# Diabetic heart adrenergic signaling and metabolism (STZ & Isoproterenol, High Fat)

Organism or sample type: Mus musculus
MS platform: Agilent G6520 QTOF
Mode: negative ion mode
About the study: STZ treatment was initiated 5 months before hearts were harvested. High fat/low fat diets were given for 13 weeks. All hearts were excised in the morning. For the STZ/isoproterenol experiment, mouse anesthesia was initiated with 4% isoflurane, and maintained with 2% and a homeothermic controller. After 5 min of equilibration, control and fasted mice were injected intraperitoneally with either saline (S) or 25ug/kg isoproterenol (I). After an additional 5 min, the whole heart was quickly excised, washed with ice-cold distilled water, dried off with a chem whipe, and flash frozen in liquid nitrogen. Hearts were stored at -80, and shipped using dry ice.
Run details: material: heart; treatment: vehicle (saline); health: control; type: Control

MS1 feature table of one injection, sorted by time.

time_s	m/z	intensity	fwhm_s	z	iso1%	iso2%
145	498.322	1.6e3	7	-	-	-
145	488.264	1.5e3	6	-	-	-
145	632.342	1.4e3	8	-	-	-
145	748.504	1.4e3	22	-	-	-
145	776.545	1.3e3	4	-	-	-
145	594.336	1.3e3	9	-	-	-
145	802.567	1.0e3	4	-	-	-
145	546.297	1.0e3	8	-	-	-
145	1047.609	1.0e3	5	-	-	-
145	277.199	1.0e3	7	-	-	-
145	762.499	8.5e2	5	-	-	-
146	1051.616	4.2e3	8	1	41	-
146	180.011	4.2e3	8	-	-	-
146	1050.628	4.0e3	4	-	-	-
146	468.232	4.0e3	8	1	31	-
146	608.367	3.7e3	5	1	34	-
146	241.072	3.4e3	10	-	-	-
146	570.326	3.4e3	8	1	34	-
146	224.060	3.2e3	8	-	-	-
146	1018.582	3.2e3	6	1	49	-
146	958.585	3.0e3	7	1	42	-
146	520.321	2.9e3	7	-	-	-
146	1105.698	2.7e3	5	1	63	-
146	500.341	2.3e3	4	-	-	-
146	455.012	2.3e3	6	-	-	-
146	478.285	1.8e3	9	-	-	-
146	1186.519	1.7e3	6	1	61	108
146	407.206	1.7e3	6	-	-	-
146	970.581	1.6e3	7	1	58	-
146	678.329	1.6e3	8	-	-	-
146	466.290	1.3e3	8	-	-	-
146	972.596	1.3e3	6	-	-	-
146	966.551	1.2e3	6	1	65	-
146	459.006	1.1e3	5	-	-	-
146	1190.514	1.0e3	4	-	-	-
146	663.291	9.3e2	9	-	-	-
146	1185.696	9.0e2	13	-	-	-
147	930.552	4.4e3	7	1	45	-
147	1025.600	4.4e3	8	1	61	56
147	596.360	4.2e3	5	-	-	-
147	356.089	3.9e3	8	-	-	-
147	946.585	3.8e3	8	1	64	-
147	398.988	3.7e3	7	-	-	-
147	960.598	3.6e3	7	1	60	23
147	436.961	3.4e3	8	-	-	-
147	479.284	3.2e3	8	-	-	-
147	1081.656	3.0e3	8	1	59	48
147	918.554	2.9e3	7	1	58	-
147	492.290	2.6e3	8	1	35	-
147	544.305	2.2e3	8	-	-	-
147	124.994	2.2e3	8	-	-	-
147	423.237	1.9e3	7	-	-	-
147	526.294	1.8e3	7	-	-	-
147	957.571	1.8e3	7	-	-	-
147	954.551	1.8e3	8	1	58	-
147	944.567	1.6e3	7	-	-	-
147	125.027	1.4e3	15	-	-	-
147	243.185	9.6e2	6	-	-	-
147	455.203	8.0e2	5	-	-	-
148	296.071	3.8e3	10	-	-	-
148	332.046	3.6e3	11	-	-	-
148	634.360	3.1e3	7	1	38	-
148	610.380	2.9e3	5	1	34	-
148	334.043	1.4e3	10	-	-	-
148	419.245	1.3e3	9	-	-	-
148	517.239	9.5e2	7	-	-	-
148	239.153	9.2e2	6	-	-	-
149	618.322	3.6e3	8	-	-	-
149	431.202	3.4e3	8	-	-	-
149	493.193	1.8e3	11	-	-	-
149	451.265	1.2e3	9	-	-	-
149	473.241	9.3e2	5	-	-	-
150	467.180	2.2e3	5	-	-	-
150	521.225	1.4e3	7	-	-	-
150	794.922	1.1e3	14	-	-	-
150	391.261	1.0e3	6	-	-	-
150	215.155	1.0e3	6	-	-	-
151	588.244	2.2e3	5	-	-	-
152	944.907	9.4e2	10	-	-	-
153	187.124	1.2e3	8	-	-	-
153	263.032	1.2e3	13	-	-	-
155	248.962	1.2e3	29	-	-	-
155	227.060	1.1e3	8	-	-	-
156	258.910	1.2e3	7	-	-	-
156	874.491	8.5e2	10	-	-	-
157	154.939	1.5e3	71	-	-	-
158	112.045	3.6e3	28	-	-	-
158	161.037	7.9e2	32	-	-	-
159	848.470	3.8e3	20	1	52	57
159	538.276	1.1e3	11	-	-	-
160	172.949	2.1e3	71	-	-	-
160	851.474	1.2e3	19	1	67	-
160	836.490	8.5e2	17	-	-	-
160	322.979	8.0e2	8	-	-	-
161	263.102	1.6e3	16	-	-	-
161	812.485	1.1e3	15	-	-	-
161	380.960	8.5e2	21	-	-	-
162	229.038	8.6e2	33	-	-	-
163	255.077	8.7e2	18	-	-	-
163	258.910	8.1e2	22	-	-	-
164	301.008	1.8e3	16	-	-	-
164	283.098	1.2e3	6	-	-	-
164	514.278	8.8e2	12	-	-	-
164	304.048	8.3e2	18	-	-	-
165	600.213	1.2e3	8	-	-	-
165	269.044	8.9e2	22	-	-	-
166	200.047	1.9e3	28	-	-	-
166	258.063	8.3e2	6	-	-	-
166	641.532	8.2e2	50	-	-	-
167	110.019	3.4e3	28	-	-	-
167	289.052	1.4e3	20	-	-	-
167	271.090	1.0e3	8	-	-	-
167	140.027	9.2e2	8	-	-	-
167	116.956	8.9e2	29	-	-	-
167	194.071	8.6e2	9	-	-	-
167	810.467	8.4e2	13	-	-	-
167	444.115	8.0e2	40	-	-	-
168	302.053	1.7e3	31	-	-	-
168	552.289	1.4e3	13	-	-	-
168	265.033	1.3e3	16	-	-	-
168	245.059	9.8e2	12	-	-	-
168	819.585	9.2e2	13	-	-	-
169	640.174	2.1e3	18	-	-	-
169	282.027	2.0e3	24	-	-	-
169	322.981	9.7e2	17	-	-	-
169	810.475	8.1e2	7	-	-	-
170	599.210	2.7e3	62	-	-	-
170	495.103	1.0e3	22	-	-	-
170	258.060	9.4e2	8	-	-	-
171	244.055	3.9e3	29	-	-	-
171	1087.485	1.6e3	11	1	68	-
171	604.200	1.4e3	11	-	-	-
171	1129.472	1.2e3	9	1	55	58
171	592.341	1.1e3	15	-	-	-
171	886.514	1.0e3	8	-	-	-
171	266.079	9.7e2	13	-	-	-
172	598.190	3.8e3	15	-	-	-
172	214.039	1.9e3	15	-	-	-
172	642.175	1.5e3	14	1	35	-
172	601.199	1.3e3	8	-	-	-
172	1019.575	8.6e2	11	-	-	-
172	624.211	8.0e2	10	-	-	-
173	578.231	3.0e3	11	1	34	-
173	606.260	2.2e3	14	1	46	-
173	641.175	8.2e2	12	-	-	-
173	790.303	8.1e2	4	-	-	-
174	600.201	2.8e3	14	1	42	-
174	520.235	8.5e2	6	-	-	-
174	1049.812	8.3e2	7	-	-	-
175	329.235	2.3e3	12	-	-	-
175	409.252	1.5e3	6	-	-	-
175	326.094	1.3e3	31	-	-	-
175	331.253	1.2e3	48	-	-	-
175	250.133	1.1e3	7	-	-	-
175	289.048	9.9e2	10	-	-	-
175	1048.533	9.6e2	11	-	-	-
175	208.064	9.5e2	19	-	-	-
175	365.222	9.4e2	8	-	-	-
175	266.082	9.3e2	8	-	-	-
175	552.279	8.1e2	14	-	-	-
176	303.220	3.9e3	13	1	27	-
176	351.207	3.7e3	8	1	16	-
176	253.081	3.4e3	43	-	-	-
176	558.220	2.6e3	16	1	36	105
176	522.245	2.5e3	18	1	45	-
176	140.008	1.5e3	17	-	-	-
176	985.543	9.8e2	10	1	45	-
176	241.205	9.2e2	19	-	-	-
177	1001.532	4.1e3	9	1	56	-
177	395.237	2.7e3	9	1	23	-
177	504.289	2.7e3	12	1	29	-
177	987.552	1.6e3	11	1	73	-
177	1023.513	1.3e3	8	1	57	-
177	391.269	1.2e3	10	-	-	-
177	479.162	1.1e3	7	-	-	-
177	236.019	1.1e3	15	-	-	-
177	561.223	7.9e2	18	-	-	-
178	439.259	1.9e3	11	-	-	-
178	120.032	1.1e3	46	-	-	-
178	194.066	8.0e2	11	-	-	-
178	359.102	8.0e2	26	-	-	-
179	498.243	3.3e3	13	-	-	-
179	979.547	1.9e3	10	-	-	-
179	326.098	1.2e3	25	-	-	-
179	458.249	1.2e3	16	-	-	-
179	862.492	1.1e3	18	-	-	-
179	484.279	1.0e3	8	-	-	-
180	977.530	2.8e3	11	1	65	-
180	282.239	2.1e3	26	-	-	-
180	168.981	1.6e3	10	-	-	-
180	981.557	1.6e3	11	1	61	-
180	499.256	1.3e3	14	-	-	-
180	953.533	1.2e3	12	1	56	-
180	999.517	1.2e3	9	1	62	-
180	915.541	1.0e3	10	-	-	-
181	450.262	4.0e3	11	-	-	-
181	367.208	3.3e3	8	1	19	-
181	241.062	2.9e3	14	-	-	-
181	537.231	2.3e3	10	-	-	-
181	957.559	1.8e3	10	1	60	-
